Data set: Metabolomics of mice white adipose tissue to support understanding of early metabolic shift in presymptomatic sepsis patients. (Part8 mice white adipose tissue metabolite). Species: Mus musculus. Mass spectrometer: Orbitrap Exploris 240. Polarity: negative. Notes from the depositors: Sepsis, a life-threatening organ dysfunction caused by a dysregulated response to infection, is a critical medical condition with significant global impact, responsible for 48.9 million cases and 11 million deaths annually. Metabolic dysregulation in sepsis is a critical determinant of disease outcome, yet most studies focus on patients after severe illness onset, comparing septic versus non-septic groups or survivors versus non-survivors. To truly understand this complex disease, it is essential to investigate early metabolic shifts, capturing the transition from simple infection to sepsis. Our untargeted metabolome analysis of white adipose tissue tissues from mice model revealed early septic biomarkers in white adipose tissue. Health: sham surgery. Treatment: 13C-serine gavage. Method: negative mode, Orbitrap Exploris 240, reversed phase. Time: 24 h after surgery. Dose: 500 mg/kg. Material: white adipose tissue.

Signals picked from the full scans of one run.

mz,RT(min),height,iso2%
285.909,6.10,4.5e4,-
210.994,6.10,3.9e4,-
96.960,6.10,3.5e4,-
446.994,6.11,1.5e5,-
269.067,6.11,1.4e5,-
229.156,6.11,1.4e5,-
347.977,6.11,9.8e4,-
247.028,6.11,7.7e4,-
279.990,6.11,4.5e4,-
308.078,6.11,4.0e4,-
357.932,6.11,3.9e4,-
252.830,6.11,3.6e4,-
239.903,6.13,1.8e5,-
204.030,6.13,4.3e4,-
161.894,6.13,3.3e4,-
215.002,6.15,9.7e4,-
321.872,6.15,3.6e4,-
203.082,6.16,9.9e4,-
348.005,6.16,5.2e4,-
257.913,6.17,8.2e4,-
308.864,6.17,7.2e4,-
145.051,6.17,7.1e4,-
287.023,6.18,1.2e5,-
190.054,6.19,6.0e4,-
212.882,6.19,4.6e4,-
243.033,6.19,4.2e4,-
117.056,6.20,7.6e4,-
265.119,6.20,7.4e4,-
235.109,6.20,7.3e4,-
143.865,6.20,3.9e4,-
189.858,6.21,1.4e5,-
309.955,6.21,7.2e4,-
210.867,6.21,6.3e4,-
274.986,6.21,5.7e4,-
264.957,6.21,5.2e4,-
193.839,6.21,4.8e4,-
330.167,6.21,3.6e4,-
306.004,6.21,3.2e4,-
295.976,6.21,3.1e4,-
319.984,6.23,7.7e4,-
254.928,6.23,6.1e4,-
420.916,6.23,3.4e4,-
170.833,6.24,1.6e5,-
238.858,6.24,1.2e5,-
265.877,6.24,4.5e4,-
172.830,6.25,1.0e5,-
242.997,6.26,1.6e5,-
293.114,6.26,1.5e5,-
133.907,6.27,9.2e4,-
235.858,6.27,7.6e4,-
605.258,6.27,4.6e4,-
242.852,6.28,5.5e4,-
252.088,6.29,1.5e5,-
316.801,6.29,1.1e5,-
258.992,6.29,5.8e4,-
291.885,6.30,1.2e5,-
293.884,6.30,1.1e5,-
282.989,6.30,6.7e4,-
295.880,6.30,5.2e4,-
136.872,6.34,5.3e4,-
254.013,6.35,7.3e4,-
297.827,6.35,6.6e4,-
165.019,6.36,1.5e5,-
121.029,6.36,7.4e4,-
185.884,6.36,5.2e4,-
294.880,6.36,3.5e4,-
327.831,6.37,4.3e4,-
136.984,6.37,3.1e4,-
226.892,6.41,4.2e4,-
148.879,6.42,1.8e5,-
248.904,6.42,1.3e5,-
157.899,6.42,1.0e5,-
279.905,6.42,1.0e5,-
240.872,6.42,6.7e4,-
158.908,6.42,6.7e4,-
171.879,6.42,5.7e4,-
150.876,6.42,5.1e4,-
134.895,6.42,4.6e4,-
193.857,6.42,3.4e4,-
191.860,6.42,3.4e4,-
184.856,6.42,3.3e4,-
121.904,6.42,3.2e4,-
322.973,6.44,1.8e5,-
350.918,6.44,1.1e5,-
368.979,6.44,1.1e5,-
338.892,6.44,8.0e4,-
340.889,6.44,7.9e4,-
348.921,6.45,1.9e5,-
267.947,6.45,1.2e5,-
312.945,6.45,1.1e5,-
303.924,6.45,1.1e5,-
134.061,6.45,1.1e5,-
168.836,6.45,1.1e5,-
344.971,6.45,9.6e4,-
277.976,6.45,9.4e4,-
246.038,6.45,7.5e4,-
354.999,6.45,6.9e4,-
305.920,6.45,6.1e4,-
367.013,6.46,8.6e4,-
158.082,6.46,8.2e4,-
232.119,6.46,6.4e4,-
356.984,6.46,6.3e4,-
159.869,6.46,5.5e4,-
775.842,6.46,4.7e4,-
214.880,6.46,4.0e4,-
213.964,6.47,1.3e5,-
174.829,6.47,5.1e4,-
339.807,6.47,3.5e4,-
141.868,6.49,6.5e4,-
174.865,6.49,5.1e4,-
279.866,6.49,3.2e4,-
153.019,6.50,1.3e5,-
240.855,6.50,7.7e4,-
269.975,6.50,6.4e4,-
130.875,6.50,4.8e4,-
155.897,6.51,5.5e4,-
261.128,6.51,5.2e4,-
191.843,6.51,3.9e4,-
224.895,6.52,1.5e5,-
203.886,6.52,1.3e5,-
159.897,6.52,5.8e4,-
271.166,6.52,5.4e4,-
195.855,6.52,3.5e4,-
263.140,6.53,1.8e5,-
151.040,6.53,7.1e4,-
257.049,6.53,5.9e4,-
327.952,6.54,1.8e5,-
137.024,6.54,1.8e5,-
317.924,6.54,1.6e5,-
307.895,6.54,1.1e5,-
309.892,6.54,7.0e4,-
599.274,6.54,4.1e4,-
129.936,6.56,1.8e5,-
891.438,6.56,1.1e5,-
891.773,6.56,9.0e4,-
207.976,6.56,5.2e4,-
134.875,6.58,4.5e4,-
203.002,6.58,3.1e4,-
318.798,6.59,6.6e4,-
245.887,6.59,6.4e4,-
243.171,6.60,1.1e5,-
125.899,6.60,4.8e4,-
300.193,6.61,5.3e4,-
303.926,6.61,3.4e4,-
213.915,6.62,1.6e5,-
214.867,6.62,4.2e4,-
153.900,6.63,1.4e5,-
233.861,6.63,1.2e5,-
220.896,6.63,5.5e4,-
324.835,6.63,4.1e4,-
326.960,6.64,1.4e5,-
362.937,6.64,1.1e5,-
74.025,6.64,1.1e5,-
291.991,6.64,9.2e4,-
281.962,6.64,8.0e4,-
372.965,6.64,7.2e4,-
260.054,6.64,7.2e4,-
199.887,6.64,5.9e4,-
364.933,6.64,5.9e4,-
212.002,6.64,3.7e4,-
197.890,6.65,1.7e5,-
159.066,6.67,1.3e5,-
316.188,6.67,3.3e4,-
261.865,6.68,3.2e4,-
185.845,6.69,1.9e5,-
243.171,6.69,1.2e5,-
195.874,6.69,8.4e4,-
149.887,6.70,1.9e5,-
203.906,6.70,1.6e5,-
204.897,6.70,6.0e4,-
187.842,6.70,4.1e4,-
206.855,6.70,3.6e4,-
341.935,6.70,3.3e4,-
151.884,6.71,6.4e4,-
248.887,6.72,1.5e5,-
334.177,6.72,4.1e4,-
163.929,6.73,1.0e5,-
692.325,6.73,6.4e4,-
404.193,6.73,4.1e4,-
121.029,6.74,1.6e5,-
250.884,6.74,5.6e4,-
289.895,6.74,4.0e4,-
452.238,6.75,6.8e4,-
401.241,6.75,6.0e4,-
374.222,6.75,4.6e4,-
207.012,6.76,8.4e4,-
215.092,6.76,3.4e4,-
243.890,6.78,1.7e5,-
270.971,6.78,6.9e4,-
275.906,6.79,5.0e4,-
168.989,6.79,4.8e4,-
154.974,6.79,3.9e4,-
203.092,6.79,3.1e4,-
936.794,6.80,4.0e4,-
159.066,6.80,3.8e4,-
92.920,6.81,1.0e5,-
126.905,6.81,3.5e4,-
328.224,6.82,1.3e5,-
138.907,6.82,1.3e5,-
229.018,6.82,9.0e4,-
363.018,6.82,7.9e4,-
152.978,6.82,5.0e4,-
442.217,6.82,4.8e4,-
291.000,6.82,4.4e4,-
199.007,6.83,1.2e5,-
169.925,6.83,9.3e4,-
271.064,6.83,5.3e4,-
331.036,6.84,9.7e4,-
377.041,6.84,9.2e4,-
367.012,6.84,8.7e4,-
314.209,6.84,6.2e4,-
179.903,6.84,3.2e4,-
277.156,6.85,1.6e5,-
236.979,6.85,9.8e4,-
247.119,6.85,5.2e4,-
422.078,6.85,3.1e4,-
301.914,6.86,1.2e5,-
347.919,6.86,1.2e5,-
311.943,6.86,1.1e5,-
357.948,6.86,1.0e5,-
337.891,6.86,4.6e4,-
271.893,6.86,4.5e4,-
217.018,6.88,1.3e5,-
217.108,6.89,6.6e4,-
179.035,6.90,8.1e4,-
289.141,6.91,1.9e5,-
243.135,6.91,1.0e5,-
159.916,6.91,1.0e5,-
357.214,6.91,8.0e4,-
131.071,6.91,7.5e4,-
198.114,6.91,4.8e4,-
279.112,6.91,4.7e4,-
462.186,6.94,1.3e5,-
253.919,6.94,1.2e5,-
119.908,6.94,9.7e4,-
142.914,6.94,6.0e4,-
330.204,6.95,5.8e4,-
274.166,6.95,4.6e4,-
222.950,6.95,3.9e4,-
306.159,6.95,3.7e4,-
358.198,6.95,3.6e4,-
406.198,6.95,3.2e4,-
164.035,6.96,1.5e5,-
384.175,6.96,1.3e5,-
377.070,6.96,1.2e5,-
333.178,6.96,8.3e4,-
660.844,6.96,5.7e4,-
299.919,6.98,1.2e5,-
514.325,6.98,7.0e4,-
242.140,6.98,5.9e4,-
372.214,6.98,3.7e4,-
565.323,6.98,3.7e4,-
263.006,6.99,9.7e4,-
349.002,6.99,8.9e4,-
763.940,6.99,8.8e4,-
94.917,6.99,3.9e4,-
280.952,7.00,9.9e4,-
342.240,7.00,8.1e4,-
752.335,7.01,1.7e5,-
317.020,7.01,8.6e4,-
199.043,7.01,8.1e4,-
206.082,7.01,7.4e4,-
196.025,7.01,5.3e4,-
127.076,7.01,5.3e4,-
415.235,7.02,1.1e5,-
234.924,7.02,1.1e5,-
642.384,7.02,7.9e4,-
318.005,7.02,5.2e4,-
163.897,7.02,5.0e4,-
163.040,7.02,4.1e4,-
186.904,7.02,4.1e4,-
238.937,7.02,3.1e4,-
180.989,7.03,1.4e5,-
261.134,7.03,6.4e4,-
289.934,7.03,6.3e4,-
102.934,7.03,5.3e4,-
271.929,7.04,6.9e4,-
219.951,7.04,4.6e4,-
312.851,7.04,4.1e4,-
241.054,7.04,3.9e4,-
488.205,7.04,3.6e4,-
334.036,7.05,9.4e4,-
374.212,7.05,7.6e4,-
324.007,7.05,7.2e4,-
333.156,7.05,4.3e4,-
155.144,7.05,3.6e4,-
201.113,7.06,9.6e4,-
342.240,7.06,9.1e4,-
157.087,7.06,6.2e4,-
217.108,7.08,1.6e5,-
182.989,7.08,7.5e4,-
514.325,7.08,6.6e4,-
364.188,7.08,3.2e4,-
285.080,7.09,5.9e4,-
304.025,7.10,8.5e4,-
255.088,7.10,7.6e4,-
175.098,7.10,7.3e4,-
293.996,7.10,5.1e4,-
294.982,7.10,4.9e4,-
230.986,7.11,1.1e5,-
134.895,7.11,4.8e4,-
144.045,7.11,3.2e4,-
214.109,7.12,3.4e4,-
200.129,7.13,6.0e4,-
178.051,7.13,4.5e4,-
447.262,7.14,6.9e4,-
243.124,7.15,1.2e5,-
504.233,7.15,4.9e4,-
390.240,7.16,1.7e5,-
213.015,7.16,4.3e4,-
470.248,7.16,3.9e4,-
356.255,7.18,1.1e5,-
343.140,7.18,8.0e4,-
193.051,7.18,5.9e4,-
297.135,7.18,3.6e4,-
229.108,7.18,3.3e4,-
398.191,7.19,6.2e4,-
195.103,7.19,5.5e4,-
219.066,7.19,3.9e4,-
349.836,7.21,7.3e4,-
231.124,7.21,6.1e4,-
102.934,7.21,5.5e4,-
101.981,7.21,5.3e4,-
219.951,7.21,3.4e4,-
131.952,7.21,3.2e4,-
197.963,7.22,1.1e5,-
133.907,7.22,5.1e4,-
173.082,7.23,9.1e4,-
375.166,7.23,3.9e4,-
255.066,7.24,1.3e5,-
183.005,7.24,1.2e5,-
167.108,7.24,9.4e4,-
261.134,7.24,8.0e4,-
249.957,7.24,7.0e4,-
102.934,7.24,4.7e4,-
175.098,7.24,4.6e4,-
230.986,7.24,4.0e4,-
121.029,7.25,9.6e4,-
360.239,7.25,5.4e4,-
243.124,7.26,1.9e5,-
390.240,7.26,1.5e5,-
249.032,7.26,1.0e5,-
299.935,7.28,8.6e4,-
301.931,7.28,4.3e4,-
305.013,7.28,3.2e4,-
224.027,7.29,1.1e5,-
209.079,7.29,1.0e5,-
287.022,7.29,8.0e4,-
332.020,7.29,6.1e4,-
299.096,7.29,5.6e4,-
355.010,7.29,4.5e4,-
205.035,7.29,4.4e4,-
242.038,7.29,4.1e4,-
339.956,7.30,1.1e5,-
225.025,7.30,8.7e4,-
225.008,7.30,3.9e4,-
287.045,7.30,3.6e4,-
155.071,7.31,5.0e4,-
189.113,7.32,4.0e4,-
348.051,7.33,9.2e4,-
271.166,7.33,6.9e4,-
255.070,7.33,6.3e4,-
338.023,7.33,5.1e4,-
275.150,7.33,3.6e4,-
203.129,7.33,3.2e4,-
225.113,7.34,9.8e4,-
315.145,7.34,3.4e4,-
145.087,7.35,1.0e5,-
303.145,7.35,6.8e4,-
373.187,7.35,3.5e4,-
568.278,7.37,7.5e4,-
255.124,7.37,3.5e4,-
318.041,7.37,3.1e4,-
299.027,7.38,1.6e5,-
271.061,7.38,9.9e4,-
102.934,7.38,5.1e4,-
300.026,7.38,3.7e4,-
357.196,7.39,9.1e4,-
297.113,7.39,8.4e4,-
371.255,7.39,5.8e4,-
255.063,7.40,1.0e5,-
199.098,7.40,1.0e5,-
231.160,7.40,3.1e4,-
241.039,7.41,1.4e5,-
375.933,7.41,9.2e4,-
224.027,7.41,6.2e4,-
245.139,7.41,3.5e4,-
185.082,7.42,1.2e5,-
283.061,7.42,7.5e4,-
231.124,7.42,5.4e4,-
273.134,7.43,3.3e4,-
210.077,7.44,7.0e4,-
251.129,7.44,4.9e4,-
243.172,7.44,3.4e4,-
131.944,7.44,3.4e4,-
143.935,7.45,6.4e4,-
313.112,7.45,3.5e4,-
415.954,7.46,5.5e4,-
239.990,7.46,4.5e4,-
431.030,7.46,3.3e4,-
